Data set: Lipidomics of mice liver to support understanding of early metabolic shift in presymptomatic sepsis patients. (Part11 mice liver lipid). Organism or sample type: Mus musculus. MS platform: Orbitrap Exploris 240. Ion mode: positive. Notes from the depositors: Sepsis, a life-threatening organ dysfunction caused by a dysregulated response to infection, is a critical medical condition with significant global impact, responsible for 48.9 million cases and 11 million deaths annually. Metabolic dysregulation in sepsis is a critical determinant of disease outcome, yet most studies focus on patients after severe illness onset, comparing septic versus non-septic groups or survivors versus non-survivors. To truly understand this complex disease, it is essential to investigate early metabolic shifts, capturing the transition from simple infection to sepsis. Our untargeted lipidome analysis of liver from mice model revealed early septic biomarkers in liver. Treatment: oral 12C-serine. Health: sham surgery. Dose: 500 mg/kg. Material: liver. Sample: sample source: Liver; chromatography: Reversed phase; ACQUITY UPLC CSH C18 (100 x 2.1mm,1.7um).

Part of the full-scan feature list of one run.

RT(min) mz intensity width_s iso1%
13.14 757.226 1.2e6 5 65
13.14 721.203 4.3e5 2 -
13.14 846.233 3.2e5 5 -
13.14 512.416 2.6e5 10 -
13.15 772.567 1.3e6 5 -
13.15 778.578 6.3e5 14 -
13.15 1235.022 5.6e5 3 -
13.15 786.600 5.0e5 22 -
13.15 685.436 4.1e5 5 -
13.15 528.411 2.8e5 8 -
13.16 863.633 1.0e6 8 51
13.16 834.611 8.5e5 4 54
13.16 846.636 8.3e5 8 -
13.16 757.557 7.7e5 6 -
13.16 1037.273 7.6e5 4 101
13.16 714.239 7.5e5 3 -
13.16 791.746 7.1e5 5 -
13.16 752.558 6.7e5 13 92
13.16 355.070 6.4e5 3 -
13.16 765.188 6.2e5 5 -
13.16 738.210 5.7e5 5 -
13.16 743.299 4.1e5 5 -
13.17 203.086 1.6e6 5 -
13.17 745.548 1.5e6 8 -
13.17 1073.459 1.1e6 3 -
13.17 1095.237 1.0e6 5 77
13.17 755.554 9.2e5 6 -
13.17 739.546 8.5e5 6 -
13.17 734.688 7.7e5 5 -
13.17 794.582 7.0e5 8 -
13.17 808.844 6.5e5 12 -
13.17 782.650 6.4e5 3 -
13.17 731.036 6.3e5 6 -
13.17 816.095 6.2e5 5 94
13.17 359.029 6.1e5 3 -
13.17 791.583 6.0e5 5 -
13.17 840.116 5.8e5 7 -
13.17 227.450 5.4e5 4 -
13.17 1006.723 5.3e5 8 -
13.17 837.290 5.3e5 6 216
13.17 856.635 5.2e5 15 -
13.17 803.754 5.1e5 4 119
13.17 468.389 4.6e5 13 -
13.17 572.436 4.1e5 5 -
13.17 816.264 4.1e5 5 140
13.17 540.447 4.0e5 8 -
13.18 790.957 1.1e6 3 -
13.18 801.449 1.0e6 3 -
13.18 1099.320 1.0e6 5 -
13.18 1012.266 9.1e5 5 -
13.18 1094.239 9.1e5 5 -
13.18 767.065 9.0e5 12 103
13.18 737.389 9.0e5 3 -
13.18 801.838 8.4e5 8 -
13.18 299.062 7.9e5 2 -
13.18 751.555 7.2e5 11 -
13.18 765.313 7.2e5 7 -
13.18 1093.238 7.1e5 3 -
13.18 789.578 6.5e5 7 -
13.18 776.573 6.4e5 10 -
13.18 862.630 5.7e5 5 -
13.18 869.448 5.7e5 6 -
13.18 1082.052 5.6e5 3 -
13.18 798.087 5.2e5 11 -
13.18 760.226 4.8e5 9 -
13.18 919.672 4.8e5 7 -
13.18 1137.250 4.5e5 4 -
13.18 721.533 4.5e5 4 -
13.18 720.536 4.4e5 12 -
13.18 643.486 4.4e5 5 -
13.18 735.113 3.9e5 6 -
13.18 725.286 3.7e5 5 -
13.20 614.551 1.7e6 5 54
13.20 743.546 1.5e6 8 -
13.20 770.564 1.2e6 6 -
13.20 803.590 1.1e6 6 56
13.20 810.598 1.1e6 14 104
13.20 782.571 9.6e5 6 -
13.20 869.645 8.3e5 5 -
13.20 756.559 8.1e5 14 -
13.20 768.942 8.0e5 5 -
13.20 763.563 7.6e5 7 -
13.20 857.628 7.4e5 8 -
13.20 794.207 6.8e5 10 -
13.20 735.542 6.7e5 10 -
13.20 799.593 6.6e5 16 -
13.20 760.128 6.4e5 6 -
13.20 541.462 6.2e5 4 -
13.20 758.565 6.2e5 8 -
13.20 786.908 6.1e5 6 -
13.20 781.949 5.8e5 3 -
13.20 770.942 5.7e5 4 -
13.20 762.559 5.4e5 7 -
13.20 820.604 5.2e5 7 -
13.20 784.579 5.0e5 11 -
13.20 438.379 4.7e5 16 -
13.20 1135.256 4.6e5 6 -
13.20 642.486 3.9e5 5 -
13.21 779.576 1.3e6 5 -
13.21 723.531 1.2e6 67 38
13.21 523.451 1.2e6 4 30
13.21 703.481 1.1e6 4 -
13.21 586.520 1.1e6 4 35
13.21 787.077 1.1e6 5 -
13.21 759.565 1.0e6 16 -
13.21 968.208 1.0e6 3 -
13.21 967.209 1.0e6 3 -
13.21 1013.268 9.4e5 3 82
13.21 1044.296 8.9e5 3 -
13.21 339.290 8.1e5 3 -
13.21 1067.786 7.9e5 6 -
13.21 763.438 7.9e5 12 -
13.21 819.725 7.8e5 10 -
13.21 911.667 6.9e5 5 -
13.21 600.535 6.5e5 4 -
13.21 730.538 6.4e5 14 -
13.21 810.845 6.3e5 7 -
13.21 640.564 5.8e5 5 -
13.21 768.558 5.7e5 11 121
13.21 650.572 5.7e5 3 -
13.21 818.100 5.5e5 12 -
13.21 563.443 5.4e5 5 -
13.21 1096.809 5.1e5 13 -
13.21 739.794 4.8e5 5 -
13.21 614.484 3.5e5 12 -
13.21 368.425 3.4e5 25 -
13.22 692.619 1.5e6 4 58
13.22 662.571 1.2e6 4 -
13.22 740.548 1.1e6 6 51
13.22 618.582 9.8e5 5 60
13.22 825.355 9.4e5 3 -
13.22 727.540 8.3e5 9 -
13.22 778.197 8.1e5 4 -
13.22 774.320 7.6e5 5 -
13.22 797.837 7.3e5 9 -
13.22 825.479 6.0e5 5 -
13.22 805.593 5.9e5 8 -
13.22 771.470 5.9e5 3 -
13.22 764.896 5.8e5 9 -
13.22 592.566 5.4e5 5 -
13.22 799.839 4.9e5 7 -
13.22 890.652 4.9e5 8 -
13.22 779.822 3.5e5 5 -
13.23 624.236 9.4e5 10 52
13.23 779.697 9.0e5 7 -
13.23 825.607 8.3e5 5 -
13.23 807.094 7.5e5 9 109
13.23 718.532 6.7e5 5 -
13.23 806.847 6.5e5 7 -
13.23 792.460 6.4e5 7 -
13.23 792.585 6.2e5 10 -
13.23 778.914 6.2e5 4 -
13.23 812.347 6.2e5 7 -
13.23 806.968 5.9e5 8 -
13.23 785.451 5.8e5 6 -
13.23 737.215 5.8e5 7 -
13.23 482.405 5.4e5 17 -
13.23 761.438 4.9e5 3 -
13.23 526.431 4.6e5 24 -
13.23 760.059 4.5e5 11 -
13.23 570.458 4.1e5 14 -
13.23 867.636 3.7e5 6 -
13.24 801.589 1.2e6 6 -
13.24 832.611 9.8e5 6 -
13.24 774.567 9.0e5 12 -
13.24 814.223 8.6e5 3 -
13.24 761.559 7.7e5 9 -
13.24 892.660 6.8e5 7 -
13.24 814.478 6.1e5 8 -
13.24 774.455 6.0e5 10 -
13.24 788.830 5.4e5 7 -
13.24 808.969 3.9e5 4 -
13.24 755.112 3.7e5 7 -
13.25 750.556 9.2e5 5 -
13.25 786.954 7.9e5 6 -
13.25 814.349 7.7e5 7 -
13.25 783.575 7.2e5 9 -
13.25 766.569 7.2e5 10 -
13.25 770.693 6.8e5 9 -
13.25 788.706 6.1e5 5 -
13.25 1125.832 6.0e5 5 -
13.25 836.113 5.9e5 7 -
13.25 732.542 5.7e5 7 -
13.25 783.453 5.7e5 3 -
13.25 828.859 4.9e5 9 -
13.25 834.363 4.6e5 5 -
13.25 904.275 4.3e5 3 -
13.25 798.920 4.2e5 4 -
13.25 765.064 3.8e5 5 -
13.25 496.421 3.4e5 12 -
13.25 710.522 2.9e5 4 -
13.26 822.602 8.2e5 5 -
13.26 781.577 8.1e5 12 -
13.26 834.614 6.5e5 10 -
13.26 754.890 6.4e5 7 -
13.26 861.631 6.4e5 10 -
13.26 816.100 6.3e5 5 -
13.26 783.327 6.0e5 7 -
13.26 788.955 5.7e5 5 -
13.26 755.000 5.7e5 5 -
